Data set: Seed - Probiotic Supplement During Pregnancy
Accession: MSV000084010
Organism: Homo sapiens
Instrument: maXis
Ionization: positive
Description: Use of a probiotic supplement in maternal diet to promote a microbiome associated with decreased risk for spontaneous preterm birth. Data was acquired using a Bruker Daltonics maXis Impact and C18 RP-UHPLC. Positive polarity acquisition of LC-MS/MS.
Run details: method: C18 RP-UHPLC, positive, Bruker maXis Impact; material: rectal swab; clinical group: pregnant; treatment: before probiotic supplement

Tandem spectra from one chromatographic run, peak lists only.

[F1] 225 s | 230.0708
[77.0387, 94]; [93.0017, 22]; [95.0497, 36]; [100.9914, 77]; [105.0341, 948]; [106.0369, 67]; [117.0015, 80]; [145.0179, 103]; [147.9839, 161]; [149.0605, 433]; [150.0641, 40]; [160.9917, 1000]; [161.9949, 64]; [163.0271, 58]; [165.9949, 87]; [179.0023, 755]; [180.0053, 44]; [184.0044, 47]; [197.0133, 575]; [198.0161, 39]; [215.0237, 238]

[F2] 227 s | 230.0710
[77.0396, 124]; [95.0483, 45]; [100.9917, 72]; [105.0345, 945]; [106.0378, 60]; [117.0022, 83]; [118.9990, 24]; [145.0174, 129]; [147.9843, 146]; [149.0606, 362]; [150.0632, 28]; [160.9918, 1000]; [161.9954, 57]; [163.0276, 61]; [164.9823, 24]; [165.9941, 92]; [179.0026, 894]; [179.9734, 35]; [180.0058, 46]; [184.0042, 57]; [197.0132, 561]; [198.0169, 40]; [215.0238, 251]

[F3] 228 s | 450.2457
[89.0597, 76]; [133.0904, 82]; [160.9941, 54]; [177.1134, 99]; [207.0557, 53]; [233.0774, 215]; [234.0847, 43]; [239.1208, 66]; [277.1263, 41]; [448.2417, 61]; [450.2462, 1000]

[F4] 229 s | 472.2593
[89.0583, 7]; [131.0874, 6]; [133.0869, 20]; [144.0782, 8]; [177.1128, 20]; [189.0439, 9]; [233.0798, 53]; [234.0814, 7]; [240.1117, 5]; [261.1121, 52]; [262.1165, 9]; [263.1286, 22]; [264.1264, 5]; [265.1431, 17]; [267.1250, 14]; [277.0961, 8]; [299.0566, 7]; [447.2325, 5]; [469.2489, 43]; [469.7509, 30]; [472.2587, 1000]

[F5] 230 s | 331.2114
[105.0351, 45]; [131.0022, 23]; [149.0639, 24]; [329.1947, 145]; [331.2107, 1000]

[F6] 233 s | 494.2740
[89.0617, 5]; [133.0864, 12]; [144.0782, 6]; [145.0141, 5]; [177.1117, 9]; [197.0150, 7]; [233.0778, 11]; [249.0439, 6]; [262.1266, 6]; [267.0609, 13]; [277.0983, 7]; [315.2357, 5]; [491.2639, 38]; [491.7603, 12]; [492.2121, 5]; [492.2616, 9]; [494.2734, 1000]

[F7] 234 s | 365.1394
[149.0618, 574]; [160.9895, 152]; [167.0724, 167]; [179.0024, 143]; [251.1272, 1000]; [279.1641, 152]; [291.1543, 271]; [293.1310, 138]; [309.1733, 133]; [347.1890, 127]; [349.2038, 608]; [350.2071, 154]; [363.1807, 339]; [365.1415, 614]

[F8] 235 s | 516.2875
[89.0602, 7]; [133.0862, 11]; [233.0815, 11]; [305.1403, 28]; [333.0660, 7]; [513.2798, 19]; [513.7807, 15]; [514.2799, 6]; [516.2872, 1000]

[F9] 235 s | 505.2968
[89.0606, 844]; [102.0681, 72]; [131.0673, 82]; [133.0872, 1000]; [134.0905, 136]; [144.0791, 445]; [149.0632, 73]; [155.0388, 153]; [158.9698, 68]; [161.0582, 82]; [166.0931, 99]; [173.0510, 106]; [177.1141, 682]; [181.0512, 69]; [188.1041, 70]; [191.0617, 150]; [209.0728, 92]; [221.1413, 230]; [233.0780, 209]; [249.1495, 145]; [267.0524, 72]; [277.1082, 244]; [295.1541, 135]; [299.1177, 72]; [333.0639, 86]; [347.1724, 88]; [349.1830, 100]; [355.0526, 81]; [385.0588, 125]; [461.1823, 70]; [479.2458, 93]; [502.2605, 157]

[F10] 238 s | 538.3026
[89.0613, 10]; [133.0869, 20]; [166.0908, 6]; [177.1139, 18]; [277.1085, 25]; [325.1283, 43]; [326.1372, 8]; [329.1043, 5]; [477.2603, 6]; [535.2896, 15]; [535.7889, 6]; [536.2908, 9]; [538.3028, 1000]

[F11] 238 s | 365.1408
[139.0716, 241]; [149.0673, 241]; [160.9949, 350]; [179.0039, 343]; [197.0146, 357]; [204.9828, 253]; [231.1014, 202]; [233.0786, 329]; [335.1861, 202]; [347.1875, 341]; [349.1974, 485]; [363.1486, 216]; [363.1790, 608]; [363.2195, 334]; [365.1396, 1000]

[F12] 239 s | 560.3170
[89.0603, 9]; [133.0878, 10]; [144.0788, 7]; [177.1152, 8]; [337.1094, 19]; [557.3083, 17]; [557.8090, 9]; [560.3164, 1000]

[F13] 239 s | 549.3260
[87.0497, 42]; [89.0611, 361]; [133.0882, 574]; [134.0927, 50]; [144.0792, 237]; [166.0926, 77]; [177.1137, 513]; [178.1219, 71]; [188.1048, 94]; [199.0985, 39]; [221.1428, 140]; [233.0819, 234]; [291.0821, 56]; [309.1962, 33]; [321.1710, 41]; [323.1869, 40]; [337.1121, 1000]; [338.1118, 153]; [339.1253, 32]; [375.2084, 39]; [391.2044, 34]; [435.2234, 52]; [463.2595, 36]; [479.2478, 38]; [525.3018, 41]; [546.2966, 57]; [547.2983, 42]

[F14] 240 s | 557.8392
[89.0623, 425]; [124.0808, 389]; [133.0886, 1000]; [144.0788, 392]; [166.0903, 459]; [177.1142, 459]; [233.0814, 688]; [241.0822, 417]; [249.1505, 201]; [259.0890, 781]; [277.1015, 405]; [331.1349, 276]; [333.1729, 348]; [337.1090, 374]; [347.1850, 369]; [349.1986, 366]; [556.2800, 361]

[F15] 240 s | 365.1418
[105.0351, 156]; [131.0891, 294]; [149.0586, 156]; [179.0051, 146]; [237.0930, 178]; [241.0795, 213]; [247.0978, 144]; [251.1260, 239]; [299.0888, 505]; [347.1940, 265]; [349.2034, 533]; [363.1819, 633]; [363.2195, 1000]; [365.1412, 853]

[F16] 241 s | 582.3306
[89.0611, 6]; [133.0884, 8]; [144.0804, 6]; [177.1149, 10]; [579.3190, 13]; [582.3308, 1000]

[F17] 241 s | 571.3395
[89.0615, 498]; [90.0644, 49]; [133.0887, 1000]; [134.0916, 40]; [135.1012, 36]; [144.0793, 437]; [166.0930, 187]; [177.1149, 583]; [178.1186, 59]; [181.0542, 32]; [184.0755, 34]; [188.1051, 83]; [199.0969, 55]; [221.1429, 100]; [222.1444, 41]; [233.0846, 40]; [259.1140, 34]; [265.1697, 36]; [267.1606, 42]; [283.1734, 34]; [347.1833, 41]; [349.1931, 38]; [361.1674, 49]; [365.1443, 104]; [411.1650, 63]; [419.2333, 34]; [481.2663, 54]; [523.2888, 61]; [568.3089, 106]; [568.8058, 52]; [569.3245, 55]

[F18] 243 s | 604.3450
[89.0617, 7]; [133.0887, 6]; [166.0938, 5]; [177.1158, 5]; [188.1046, 5]; [601.3364, 16]; [601.8436, 6]; [604.3449, 1000]

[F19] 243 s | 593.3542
[87.0462, 149]; [89.0618, 979]; [90.0665, 76]; [107.0492, 69]; [133.0885, 1000]; [134.0917, 139]; [144.0792, 797]; [166.0919, 297]; [177.1160, 621]; [178.1197, 86]; [210.1167, 74]; [221.1435, 259]; [233.0862, 70]; [247.0893, 68]; [249.0466, 70]; [249.1472, 78]; [267.0576, 127]; [307.1725, 74]; [331.1777, 132]; [337.1078, 135]; [347.1757, 65]; [349.2048, 68]; [365.1425, 302]; [365.2018, 99]; [371.1210, 93]; [419.2235, 63]; [421.1587, 131]; [437.2530, 94]; [439.1681, 90]; [525.2937, 69]; [567.3206, 76]; [589.8215, 126]; [590.3233, 274]; [590.8242, 78]; [591.3559, 61]; [593.3561, 75]

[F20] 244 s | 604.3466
[73.0310, 10]; [80.0556, 8]; [89.0619, 124]; [102.0698, 44]; [111.0747, 8]; [124.0830, 45]; [131.0733, 11]; [133.0886, 163]; [134.0921, 10]; [146.0985, 16]; [155.1003, 25]; [168.1099, 8]; [177.1161, 54]; [178.1187, 11]; [181.0544, 9]; [221.1373, 14]; [233.0793, 13]; [289.1073, 18]; [295.1652, 7]; [337.1174, 14]; [391.1972, 9]; [601.3377, 31]; [601.8386, 15]; [602.8295, 10]; [604.3457, 1000]

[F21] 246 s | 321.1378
[105.0385, 39]; [147.0436, 37]; [160.9950, 42]; [319.1626, 83]; [321.1371, 1000]

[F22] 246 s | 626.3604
[89.0617, 23]; [124.0831, 21]; [133.0889, 61]; [177.1168, 37]; [393.9839, 33]; [394.9793, 20]; [478.0044, 26]; [478.9969, 31]; [540.0156, 31]; [541.0185, 109]; [542.0219, 38]; [559.0303, 35]; [622.0405, 65]; [623.0446, 1000]; [624.0464, 255]; [626.3611, 995]

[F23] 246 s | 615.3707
[89.0621, 779]; [133.0889, 1000]; [144.0803, 936]; [166.0925, 310]; [177.1145, 622]; [188.1079, 297]; [221.1427, 287]; [265.1613, 193]; [267.1661, 228]; [283.1715, 223]; [303.1261, 391]; [335.1049, 442]; [337.1122, 350]; [349.2097, 426]; [540.0174, 305]; [611.8309, 338]; [612.3444, 462]

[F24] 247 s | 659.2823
[91.0570, 27]; [107.0530, 49]; [181.0535, 1000]; [182.0558, 83]; [199.0659, 75]; [282.1674, 29]; [325.1018, 70]; [337.1072, 47]; [349.1718, 35]; [349.2054, 154]; [350.2072, 29]; [539.2181, 54]; [626.3560, 117]; [655.8711, 38]; [656.3628, 152]; [656.8651, 80]; [657.3705, 65]

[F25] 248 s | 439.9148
[89.0651, 73]; [133.0881, 73]; [155.1096, 82]; [163.1170, 81]; [165.0944, 70]; [174.0740, 80]; [177.1169, 123]; [189.0459, 69]; [199.1112, 84]; [207.0585, 93]; [211.0678, 82]; [218.1064, 94]; [233.0837, 1000]; [234.0862, 163]; [235.0787, 79]; [277.1028, 129]; [365.1507, 73]; [393.2171, 69]; [437.2615, 519]; [437.9133, 154]; [438.2501, 282]; [439.9128, 494]

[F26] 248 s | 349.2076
[81.0747, 30]; [105.0327, 41]; [149.0625, 55]; [165.0937, 35]; [179.0060, 30]; [207.1407, 29]; [221.1187, 33]; [245.1216, 40]; [293.1741, 29]; [331.1920, 29]; [333.2151, 32]; [347.1890, 74]; [349.2056, 1000]

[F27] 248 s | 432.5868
[73.0325, 211]; [87.0478, 313]; [89.0613, 795]; [102.0698, 325]; [117.0970, 168]; [133.0888, 1000]; [181.0522, 241]; [233.0837, 172]; [249.1229, 164]; [349.1752, 223]

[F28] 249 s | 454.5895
[89.0607, 569]; [111.0837, 216]; [133.0896, 416]; [139.0499, 216]; [160.9938, 413]; [177.1163, 224]; [179.0114, 237]; [189.0490, 387]; [207.0608, 205]; [230.0590, 740]; [233.0827, 658]; [240.1180, 224]; [249.1524, 234]; [251.0888, 287]; [321.1345, 274]; [333.1419, 263]; [435.2790, 321]; [436.2795, 237]; [451.2778, 276]; [452.2301, 226]; [452.2815, 1000]; [452.9159, 966]

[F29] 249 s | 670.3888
[89.0628, 8]; [133.0899, 16]; [144.0798, 11]; [177.1167, 7]; [188.1084, 7]; [361.1735, 9]; [385.1974, 7]; [666.8654, 6]; [667.3764, 24]; [667.8798, 12]; [668.3815, 7]; [670.3875, 1000]

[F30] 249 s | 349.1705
[105.0376, 107]; [149.0613, 271]; [153.0923, 92]; [207.1047, 117]; [239.0988, 97]; [301.0985, 121]; [347.1898, 281]; [349.1684, 1000]

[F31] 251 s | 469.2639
[188.1099, 47]; [189.0461, 61]; [207.0586, 52]; [233.0820, 138]; [249.0797, 40]; [253.1227, 44]; [261.1147, 98]; [277.1022, 100]; [321.1181, 45]; [351.1821, 55]; [365.1939, 37]; [411.1707, 44]; [449.2658, 52]; [466.2501, 55]; [467.2646, 326]; [469.2628, 1000]

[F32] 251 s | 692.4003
[123.0425, 11]; [133.0887, 22]; [177.1155, 12]; [178.1216, 10]; [331.1603, 9]; [349.1640, 9]; [351.2210, 9]; [365.1720, 11]; [485.2136, 26]; [622.0361, 12]; [688.8696, 12]; [689.3905, 22]; [689.8899, 15]; [690.3906, 9]; [692.4000, 1000]

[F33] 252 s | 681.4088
[89.0612, 69]; [133.0900, 63]; [144.0808, 105]; [166.0916, 93]; [177.1177, 64]; [221.1407, 45]; [337.1130, 174]; [365.1419, 218]; [365.1972, 47]; [525.3055, 48]; [678.3831, 71]; [679.2479, 1000]; [679.3827, 97]

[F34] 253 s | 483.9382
[89.0620, 74]; [133.0891, 155]; [160.9939, 77]; [177.1147, 71]; [196.0895, 70]; [232.1310, 87]; [233.0750, 185]; [277.1042, 67]; [365.2386, 72]; [389.2085, 60]; [467.2538, 89]; [481.2499, 130]; [481.2847, 210]; [481.9302, 425]; [482.2678, 351]; [483.9369, 1000]

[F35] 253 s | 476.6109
[73.0308, 256]; [87.0472, 265]; [89.0606, 780]; [102.0687, 475]; [131.0721, 287]; [133.0880, 1000]; [144.0794, 287]; [163.0773, 259]; [166.0925, 299]; [168.1124, 250]; [177.1159, 786]; [233.0826, 829]; [265.1453, 320]; [287.1507, 232]; [305.1511, 241]; [309.1378, 265]; [331.1823, 238]; [367.1773, 241]

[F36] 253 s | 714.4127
[89.0626, 64]; [102.0693, 56]; [124.0823, 104]; [133.0897, 167]; [134.0889, 44]; [166.0927, 41]; [177.1188, 45]; [711.3911, 52]; [712.4187, 56]; [714.4107, 1000]

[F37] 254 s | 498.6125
[89.0595, 272]; [133.0875, 549]; [144.0803, 215]; [166.0936, 220]; [177.1150, 381]; [207.0562, 181]; [218.1006, 188]; [233.0856, 687]; [496.2665, 204]; [496.2982, 263]; [496.6039, 1000]; [496.9384, 601]

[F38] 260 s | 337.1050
[160.9885, 29]; [179.0022, 21]; [197.0125, 25]; [237.1129, 27]; [335.1833, 1000]; [337.1053, 135]

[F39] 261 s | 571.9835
[89.0593, 33]; [122.0660, 17]; [133.0863, 34]; [144.0738, 16]; [177.1115, 32]; [233.0800, 23]; [261.1114, 18]; [289.1032, 21]; [337.1080, 39]; [363.1725, 25]; [365.1377, 69]; [366.1428, 15]; [569.3239, 24]; [569.9766, 89]; [570.3129, 98]; [571.9839, 1000]

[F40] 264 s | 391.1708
[105.0324, 20]; [107.0850, 16]; [125.0954, 31]; [149.0589, 17]; [153.0930, 17]; [157.0857, 17]; [179.0012, 17]; [191.1437, 14]; [203.0618, 14]; [203.1270, 30]; [217.1426, 14]; [227.1297, 23]; [245.1343, 14]; [255.0906, 20]; [273.0954, 21]; [291.1109, 15]; [373.2200, 17]; [389.1892, 110]; [389.2373, 23]; [391.1706, 1000]
